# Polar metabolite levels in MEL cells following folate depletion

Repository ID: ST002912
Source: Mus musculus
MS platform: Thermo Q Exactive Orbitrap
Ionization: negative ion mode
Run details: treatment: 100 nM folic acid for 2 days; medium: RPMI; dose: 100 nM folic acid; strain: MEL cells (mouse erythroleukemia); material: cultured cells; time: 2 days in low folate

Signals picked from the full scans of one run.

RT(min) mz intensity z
19.21 895.375 6.9e5 -
19.21 970.690 6.5e5 1
19.23 171.961 2.2e6 -
19.23 230.937 1.3e6 -
19.23 237.933 9.3e5 -
19.28 100.986 4.4e7 -
19.38 94.981 3.4e6 -
19.45 408.856 8.7e5 1
19.45 375.870 7.7e5 1
19.47 355.874 8.4e5 1
19.50 456.836 1.1e6 1
19.50 522.808 7.4e5 -
19.52 100.986 2.3e7 -
19.52 350.871 3.0e6 1
19.52 416.843 2.6e6 1
19.54 244.906 6.9e6 1
19.54 310.879 4.1e6 1
19.54 94.981 3.2e6 -
19.57 366.846 1.5e6 1
19.57 432.817 1.4e6 1
19.59 204.914 1.3e7 1
19.59 72.970 3.2e6 -
19.59 326.853 2.8e6 1
19.62 448.791 9.6e5 1
19.64 138.942 1.3e7 1
19.64 260.880 5.5e6 1
19.64 182.932 4.4e6 1
19.64 382.819 1.5e6 -
19.64 156.953 1.2e6 -
19.64 464.765 9.8e5 1
19.66 220.888 1.6e7 1
19.66 72.970 6.1e6 -
19.66 342.827 2.9e6 1
19.66 200.943 1.1e6 1
19.69 398.794 1.3e6 1
19.69 480.739 9.8e5 1
19.74 320.845 1.7e6 1
19.76 276.854 6.1e6 1
19.76 358.801 4.1e6 1
19.76 95.986 1.1e6 -
19.76 416.765 7.3e5 -
19.76 420.801 7.0e5 -
19.76 458.758 6.4e5 -
19.76 498.711 6.4e5 -
19.79 414.767 1.8e6 -
19.79 496.713 1.5e6 -
19.79 596.670 6.9e5 1
19.86 298.863 1.9e6 -
19.86 162.948 1.6e6 -
19.86 95.986 1.1e6 -
19.86 398.819 7.8e5 1
19.86 254.872 7.8e5 -
19.88 236.862 4.1e7 1
19.88 160.950 2.1e7 -
19.88 154.916 2.0e7 -
19.88 198.906 1.5e7 1
19.88 292.828 9.7e6 -
19.88 336.819 9.4e6 1
19.88 374.775 6.3e6 -
19.88 436.775 3.3e6 1
19.88 156.914 3.0e6 1
19.88 294.827 2.7e6 1
19.88 430.741 2.5e6 1
19.88 376.773 2.2e6 1
19.88 512.687 2.1e6 1
19.88 260.906 1.8e6 -
19.88 474.732 1.8e6 1
19.88 216.916 1.7e6 -
19.88 612.646 9.3e5 1
19.88 172.926 8.8e5 -
19.88 536.731 8.0e5 1
19.88 240.858 6.4e5 -
19.90 116.960 5.0e7 1
19.90 72.970 9.7e6 -
19.90 139.976 1.5e6 -
19.90 74.968 8.3e5 -
19.90 84.009 6.4e5 -
19.93 95.986 1.3e6 1
20.00 72.970 9.0e6 -
20.12 94.981 3.0e6 -
20.12 94.993 6.5e5 -
20.57 94.981 2.6e6 -
20.64 94.981 2.5e6 -
